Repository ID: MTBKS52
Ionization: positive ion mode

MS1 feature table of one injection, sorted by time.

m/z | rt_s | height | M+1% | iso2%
704.694 | 953 | 2.8e1 | - | -
677.464 | 953 | 2.6e1 | - | -
680.691 | 953 | 2.5e1 | - | -
649.399 | 953 | 2.4e1 | - | -
407.177 | 953 | 2.4e1 | - | -
339.179 | 954 | 7.5e1 | - | -
382.201 | 954 | 7.2e1 | - | -
618.417 | 954 | 6.7e1 | - | -
646.622 | 954 | 5.7e1 | - | -
616.576 | 954 | 5.1e1 | - | -
471.247 | 954 | 4.9e1 | - | -
787.454 | 954 | 4.5e1 | 62 | -
539.523 | 954 | 4.3e1 | - | -
605.582 | 954 | 4.2e1 | - | -
831.511 | 954 | 4.2e1 | - | -
243.884 | 954 | 3.8e1 | - | -
283.262 | 954 | 3.6e1 | - | -
223.986 | 954 | 2.5e1 | - | -
143.960 | 954 | 6.0e1 | - | -
773.506 | 954 | 4.8e1 | - | -
595.589 | 954 | 4.7e1 | - | -
609.603 | 954 | 4.3e1 | - | -
603.560 | 954 | 4.2e1 | - | -
661.635 | 954 | 3.0e1 | - | -
229.141 | 954 | 2.7e1 | - | -
215.126 | 954 | 2.5e1 | - | -
657.618 | 954 | 2.3e1 | - | -
610.620 | 955 | 6.1e1 | - | -
574.530 | 955 | 5.1e1 | 45 | -
652.652 | 955 | 4.6e1 | - | -
682.634 | 955 | 3.0e1 | - | -
927.242 | 955 | 2.2e1 | - | -
675.645 | 955 | 2.0e1 | - | -
622.623 | 955 | 7.0e1 | - | -
144.982 | 955 | 6.3e1 | - | -
413.268 | 955 | 3.7e1 | - | -
551.528 | 955 | 3.5e1 | - | -
643.573 | 955 | 2.4e1 | - | -
815.503 | 956 | 7.4e1 | 32 | -
618.595 | 956 | 6.5e1 | - | -
524.513 | 956 | 6.1e1 | - | -
676.666 | 956 | 4.8e1 | - | -
569.577 | 956 | 4.4e1 | - | -
647.623 | 956 | 3.9e1 | - | -
692.700 | 956 | 3.5e1 | - | -
651.647 | 956 | 2.9e1 | - | -
523.356 | 956 | 8.4e1 | - | -
577.548 | 956 | 4.1e1 | - | -
510.500 | 956 | 3.9e1 | - | -
659.624 | 956 | 2.9e1 | - | -
572.522 | 956 | 2.9e1 | - | -
506.457 | 956 | 2.7e1 | - | -
442.321 | 956 | 2.3e1 | - | -
808.561 | 956 | 2.1e1 | - | -
508.473 | 957 | 4.8e1 | - | -
637.629 | 957 | 3.5e1 | - | -
575.523 | 957 | 3.4e1 | - | -
464.402 | 957 | 2.4e1 | - | -
689.673 | 957 | 2.2e1 | - | -
604.573 | 957 | 8.5e1 | - | -
568.573 | 957 | 6.6e1 | - | -
624.633 | 957 | 5.9e1 | - | -
616.566 | 957 | 5.2e1 | - | -
674.645 | 957 | 4.9e1 | - | -
583.588 | 957 | 3.3e1 | - | -
612.467 | 957 | 3.0e1 | - | -
645.618 | 957 | 2.9e1 | - | -
691.693 | 957 | 2.8e1 | - | -
273.167 | 957 | 2.7e1 | - | -
523.497 | 957 | 2.6e1 | - | -
558.496 | 957 | 2.6e1 | - | -
718.695 | 957 | 2.3e1 | - | -
611.629 | 957 | 2.1e1 | - | -
500.519 | 957 | 2.0e1 | - | -
732.717 | 958 | 2.7e1 | - | -
702.683 | 958 | 2.4e1 | - | -
518.459 | 958 | 2.4e1 | - | -
182.961 | 958 | 2.2e1 | - | -
615.397 | 959 | 7.6e1 | - | -
616.401 | 959 | 7.2e1 | - | -
650.647 | 959 | 6.4e1 | - | -
602.558 | 959 | 6.1e1 | - | -
141.981 | 959 | 3.3e1 | - | -
584.589 | 959 | 2.9e1 | - | -
626.640 | 959 | 2.6e1 | - | -
383.256 | 959 | 5.6e1 | - | -
435.285 | 959 | 5.2e1 | - | -
596.609 | 959 | 5.1e1 | - | -
593.576 | 959 | 4.7e1 | - | -
661.422 | 959 | 4.6e1 | - | -
560.511 | 959 | 4.4e1 | - | -
451.284 | 959 | 3.9e1 | - | -
631.402 | 959 | 3.8e1 | - | -
381.237 | 959 | 3.3e1 | - | -
639.396 | 959 | 3.2e1 | - | -
615.404 | 960 | 8.5e1 | - | -
181.123 | 960 | 3.1e1 | - | -
419.313 | 960 | 2.5e1 | - | -
679.686 | 960 | 2.3e1 | - | -
658.630 | 960 | 4.2e1 | - | -
670.623 | 960 | 3.8e1 | - | -
228.194 | 960 | 3.2e1 | - | -
637.421 | 960 | 3.1e1 | - | -
520.472 | 960 | 2.8e1 | - | -
638.648 | 961 | 5.3e1 | - | -
581.583 | 961 | 3.5e1 | - | -
647.423 | 961 | 2.5e1 | - | -
311.926 | 961 | 7.0e1 | - | -
582.586 | 961 | 6.7e1 | - | -
275.273 | 961 | 5.9e1 | - | -
642.584 | 961 | 4.7e1 | - | -
561.509 | 961 | 2.8e1 | - | -
597.622 | 961 | 2.4e1 | - | -
313.515 | 961 | 2.1e1 | - | -
200.164 | 962 | 4.5e1 | - | -
508.488 | 962 | 3.8e1 | - | -
537.511 | 962 | 3.3e1 | - | -
663.653 | 962 | 3.1e1 | - | -
656.601 | 962 | 3.0e1 | - | -
145.955 | 962 | 2.5e1 | - | -
664.657 | 962 | 5.3e1 | - | -
522.496 | 962 | 4.5e1 | - | -
574.520 | 962 | 4.1e1 | - | -
532.483 | 962 | 2.9e1 | - | -
665.669 | 962 | 2.6e1 | - | -
668.595 | 962 | 2.5e1 | - | -
651.651 | 963 | 4.5e1 | - | -
647.638 | 963 | 3.0e1 | - | -
555.556 | 963 | 2.6e1 | - | -
688.669 | 964 | 4.1e1 | - | -
640.571 | 964 | 3.1e1 | - | -
700.656 | 964 | 3.1e1 | - | -
680.695 | 964 | 2.9e1 | - | -
563.529 | 964 | 3.6e1 | - | -
215.126 | 964 | 2.4e1 | - | -
630.593 | 965 | 5.4e1 | - | -
644.603 | 965 | 4.9e1 | - | -
617.575 | 965 | 3.3e1 | - | -
659.625 | 965 | 2.9e1 | - | -
611.620 | 965 | 2.8e1 | - | -
541.550 | 965 | 2.7e1 | - | -
706.705 | 965 | 2.4e1 | - | -
676.670 | 965 | 4.9e1 | - | -
678.684 | 965 | 4.5e1 | - | -
677.672 | 965 | 3.7e1 | - | -
633.591 | 965 | 3.2e1 | - | -
670.616 | 965 | 3.0e1 | - | -
547.492 | 965 | 2.5e1 | - | -
592.577 | 966 | 8.7e1 | - | -
618.587 | 966 | 7.1e1 | - | -
630.582 | 966 | 5.6e1 | - | -
631.590 | 966 | 3.8e1 | - | -
628.567 | 966 | 3.2e1 | - | -
569.584 | 966 | 3.0e1 | - | -
643.590 | 966 | 3.0e1 | - | -
226.949 | 966 | 2.9e1 | - | -
480.439 | 966 | 2.1e1 | - | -
552.540 | 966 | 8.5e1 | - | -
636.634 | 966 | 7.6e1 | - | -
596.602 | 966 | 5.8e1 | - | -
601.417 | 967 | 8.7e1 | - | -
592.569 | 967 | 7.9e1 | 58 | -
583.413 | 967 | 7.3e1 | - | -
634.609 | 967 | 6.8e1 | - | -
638.635 | 967 | 5.6e1 | - | -
609.597 | 967 | 4.5e1 | - | -
577.540 | 967 | 4.2e1 | - | -
649.635 | 967 | 4.1e1 | - | -
146.979 | 967 | 3.7e1 | - | -
584.409 | 967 | 3.6e1 | - | -
111.520 | 967 | 3.4e1 | - | -
182.967 | 967 | 2.8e1 | - | -
617.413 | 967 | 8.3e1 | - | -
660.637 | 967 | 5.9e1 | - | -
591.557 | 967 | 4.9e1 | - | -
678.669 | 967 | 4.4e1 | - | -
623.612 | 967 | 3.7e1 | - | -
589.544 | 967 | 3.5e1 | - | -
383.265 | 967 | 3.2e1 | - | -
496.475 | 967 | 3.0e1 | - | -
553.553 | 967 | 2.9e1 | - | -
698.648 | 967 | 2.4e1 | - | -
700.672 | 967 | 2.4e1 | - | -
579.558 | 968 | 5.2e1 | - | -
605.573 | 968 | 4.3e1 | - | -
611.627 | 968 | 2.9e1 | - | -
661.417 | 968 | 2.2e1 | - | -
484.475 | 968 | 2.2e1 | - | -
525.516 | 968 | 2.1e1 | - | -
646.618 | 968 | 5.9e1 | - | -
624.631 | 968 | 5.9e1 | - | -
551.528 | 968 | 4.5e1 | - | -
520.484 | 968 | 3.0e1 | - | -
482.464 | 968 | 2.5e1 | - | -
671.613 | 968 | 2.5e1 | - | -
229.141 | 968 | 2.2e1 | - | -
650.641 | 969 | 5.9e1 | - | -
635.621 | 969 | 4.7e1 | - | -
674.653 | 969 | 4.5e1 | - | -
603.560 | 969 | 4.0e1 | - | -
710.445 | 969 | 3.6e1 | - | -
215.123 | 969 | 2.9e1 | - | -
141.984 | 969 | 2.6e1 | - | -
182.962 | 969 | 2.2e1 | - | -
608.603 | 969 | 8.2e1 | 49 | -
618.579 | 969 | 6.8e1 | - | -
581.574 | 969 | 4.6e1 | - | -
588.533 | 969 | 4.2e1 | - | -
595.599 | 969 | 4.1e1 | - | -
143.958 | 969 | 3.5e1 | - | -
508.476 | 969 | 3.4e1 | - | -
584.593 | 969 | 2.9e1 | - | -
675.642 | 969 | 2.8e1 | - | -
668.591 | 969 | 2.7e1 | - | -
529.366 | 969 | 2.3e1 | - | -
661.644 | 969 | 2.3e1 | - | -
606.385 | 969 | 2.1e1 | - | -
712.658 | 969 | 2.0e1 | - | -
550.532 | 970 | 6.7e1 | - | -
638.651 | 970 | 5.1e1 | - | -
619.591 | 970 | 4.7e1 | - | -
553.540 | 970 | 4.1e1 | - | -
498.493 | 970 | 2.4e1 | - | -
606.589 | 970 | 9.0e1 | 35 | -
568.572 | 970 | 7.2e1 | - | -
534.495 | 970 | 5.2e1 | 49 | -
143.960 | 970 | 3.6e1 | - | -
671.625 | 970 | 3.5e1 | - | -
677.662 | 970 | 2.7e1 | - | -
494.466 | 970 | 2.6e1 | - | -
657.605 | 970 | 2.6e1 | - | -
240.235 | 970 | 2.3e1 | - | -
382.242 | 970 | 2.1e1 | - | -
622.619 | 971 | 7.2e1 | 61 | -
250.177 | 971 | 6.1e1 | - | -
358.303 | 971 | 4.5e1 | - | -
642.590 | 971 | 3.9e1 | - | -
645.610 | 971 | 3.5e1 | - | -
539.532 | 971 | 3.2e1 | - | -
706.691 | 971 | 3.1e1 | - | -
665.671 | 971 | 3.0e1 | - | -
507.277 | 971 | 2.9e1 | - | -
238.215 | 971 | 2.1e1 | - | -
268.227 | 971 | 5.6e1 | - | -
540.539 | 971 | 5.3e1 | - | -
644.597 | 971 | 4.7e1 | - | -
652.671 | 971 | 4.5e1 | - | -
577.531 | 971 | 3.9e1 | - | -
617.580 | 971 | 3.8e1 | - | -
645.597 | 971 | 3.8e1 | - | -
680.683 | 971 | 3.1e1 | - | -
291.206 | 971 | 2.9e1 | - | -
718.700 | 971 | 2.8e1 | - | -
746.723 | 971 | 2.4e1 | - | -
683.626 | 971 | 2.0e1 | - | -
632.602 | 972 | 7.1e1 | - | -
574.523 | 972 | 5.3e1 | - | -
644.608 | 972 | 4.6e1 | - | -
512.509 | 972 | 3.9e1 | - | -
700.661 | 972 | 3.2e1 | - | -
590.557 | 972 | 7.8e1 | - | -
554.558 | 972 | 6.1e1 | - | -
649.630 | 972 | 4.3e1 | - | -
585.423 | 972 | 3.8e1 | - | -
562.359 | 972 | 3.0e1 | - | -
518.469 | 972 | 2.1e1 | - | -
662.653 | 973 | 5.4e1 | - | -
567.561 | 973 | 4.2e1 | - | -
688.658 | 973 | 4.2e1 | - | -
146.982 | 973 | 3.6e1 | - | -
615.557 | 973 | 3.1e1 | - | -
273.166 | 973 | 3.1e1 | - | -
702.684 | 973 | 3.1e1 | - | -
679.685 | 973 | 2.2e1 | - | -
728.696 | 973 | 2.1e1 | - | -
636.628 | 973 | 7.2e1 | - | -
576.542 | 973 | 6.7e1 | - | -
413.268 | 973 | 3.7e1 | - | -
811.489 | 973 | 3.2e1 | - | -
675.644 | 973 | 2.8e1 | - | -
229.136 | 973 | 2.7e1 | - | -
570.587 | 973 | 2.5e1 | - | -
129.990 | 973 | 2.3e1 | - | -
732.716 | 974 | 2.6e1 | - | -
717.691 | 974 | 2.0e1 | - | -
566.553 | 974 | 8.3e1 | - | -
582.591 | 974 | 7.5e1 | - | -
618.585 | 974 | 7.5e1 | - | -
634.621 | 974 | 7.3e1 | - | -
540.543 | 974 | 4.7e1 | - | -
686.648 | 974 | 3.5e1 | - | -
265.962 | 974 | 3.5e1 | - | -
226.951 | 974 | 3.3e1 | - | -
712.675 | 974 | 2.8e1 | - | -
523.495 | 974 | 2.5e1 | - | -
649.118 | 975 | 7.3e1 | 67 | -
582.585 | 975 | 6.6e1 | - | -
692.687 | 975 | 4.7e1 | - | -
652.656 | 975 | 4.6e1 | - | -
672.638 | 975 | 4.2e1 | - | -
670.611 | 975 | 3.4e1 | - | -
540.851 | 975 | 2.8e1 | - | -
601.539 | 975 | 2.6e1 | - | -
506.465 | 975 | 2.3e1 | - | -
656.221 | 975 | 6.2e1 | - | -
642.203 | 975 | 5.3e1 | - | -
593.570 | 975 | 4.8e1 | - | -
633.611 | 975 | 4.5e1 | - | -
621.598 | 975 | 4.4e1 | - | -
619.580 | 975 | 4.3e1 | - | -
510.499 | 975 | 4.0e1 | - | -
700.668 | 975 | 2.9e1 | - | -
547.496 | 975 | 2.5e1 | - | -
182.192 | 975 | 2.4e1 | - | -
703.680 | 975 | 2.3e1 | - | -
528.544 | 975 | 2.0e1 | - | -
606.588 | 976 | 8.1e1 | - | -
678.679 | 976 | 5.0e1 | - | -
588.545 | 976 | 5.0e1 | - | -
526.522 | 976 | 4.7e1 | - | -
591.551 | 976 | 3.9e1 | - | -
656.605 | 976 | 3.4e1 | - | -
537.511 | 976 | 2.6e1 | - | -
496.477 | 976 | 2.5e1 | - | -
158.965 | 976 | 2.2e1 | - | -
610.621 | 976 | 5.8e1 | 50 | -
630.591 | 976 | 5.1e1 | - | -
518.333 | 976 | 4.6e1 | - | -
658.618 | 976 | 4.6e1 | - | -
522.493 | 976 | 4.5e1 | - | -
706.703 | 976 | 3.4e1 | - | -
487.354 | 976 | 2.1e1 | - | -
644.608 | 977 | 4.9e1 | - | -
532.473 | 977 | 3.3e1 | - | -
600.549 | 977 | 3.2e1 | - | -
663.651 | 977 | 3.2e1 | - | -
653.670 | 977 | 2.6e1 | - | -
525.517 | 977 | 2.3e1 | - | -
558.490 | 977 | 2.3e1 | - | -
669.598 | 977 | 2.2e1 | - | -
648.635 | 977 | 6.7e1 | - | -
542.561 | 977 | 4.1e1 | - | -
603.550 | 977 | 3.9e1 | - | -
600.538 | 977 | 3.5e1 | - | -
569.569 | 977 | 3.4e1 | - | -
229.142 | 977 | 3.1e1 | - | -
561.514 | 977 | 2.6e1 | - | -
618.594 | 978 | 6.6e1 | - | -
617.572 | 978 | 4.3e1 | - | -
575.521 | 978 | 3.8e1 | - | -
969.659 | 978 | 3.6e1 | - | -
666.689 | 978 | 3.6e1 | - | -
539.527 | 978 | 3.1e1 | - | -
650.650 | 978 | 6.7e1 | - | -
602.549 | 978 | 5.6e1 | - | -
609.608 | 978 | 4.8e1 | - | -
496.316 | 978 | 4.1e1 | 60 | -
631.589 | 978 | 3.9e1 | - | -
645.607 | 978 | 3.4e1 | - | -
704.699 | 978 | 3.4e1 | 60 | -
215.126 | 978 | 2.8e1 | - | -
614.548 | 979 | 3.9e1 | - | -
556.571 | 979 | 3.5e1 | - | -
522.490 | 979 | 3.5e1 | - | -
688.659 | 979 | 3.4e1 | - | -
662.646 | 979 | 6.6e1 | - | -
664.668 | 979 | 5.7e1 | 55 | -
674.644 | 979 | 5.0e1 | - | -
574.530 | 979 | 4.4e1 | - | -
144.982 | 980 | 7.0e1 | - | -
605.577 | 980 | 5.0e1 | - | -
514.516 | 980 | 2.0e1 | - | -
607.590 | 980 | 5.4e1 | - | -
676.661 | 980 | 5.4e1 | - | -
581.578 | 980 | 5.2e1 | - | -
623.611 | 980 | 4.4e1 | - | -
690.684 | 980 | 4.4e1 | - | -
565.545 | 980 | 3.9e1 | - | -
642.596 | 980 | 3.3e1 | - | -
621.610 | 981 | 5.1e1 | - | -
441.308 | 981 | 4.7e1 | - | -
637.645 | 981 | 4.3e1 | - | -
534.497 | 981 | 3.4e1 | - | -
508.485 | 981 | 3.0e1 | - | -
552.541 | 981 | 7.2e1 | - | -
648.631 | 981 | 7.2e1 | - | -
576.535 | 981 | 5.8e1 | - | -
548.515 | 981 | 4.6e1 | - | -
672.629 | 981 | 4.6e1 | 43 | -
617.564 | 981 | 4.0e1 | - | -
656.604 | 981 | 3.9e1 | - | -
563.520 | 981 | 3.4e1 | - | -
702.691 | 981 | 3.0e1 | - | -
539.532 | 981 | 3.0e1 | - | -
876.652 | 981 | 2.5e1 | - | -
578.551 | 982 | 8.2e1 | - | -
881.609 | 982 | 7.4e1 | - | -
554.560 | 982 | 6.2e1 | - | -
633.598 | 982 | 4.9e1 | - | -
931.535 | 982 | 4.5e1 | - | -
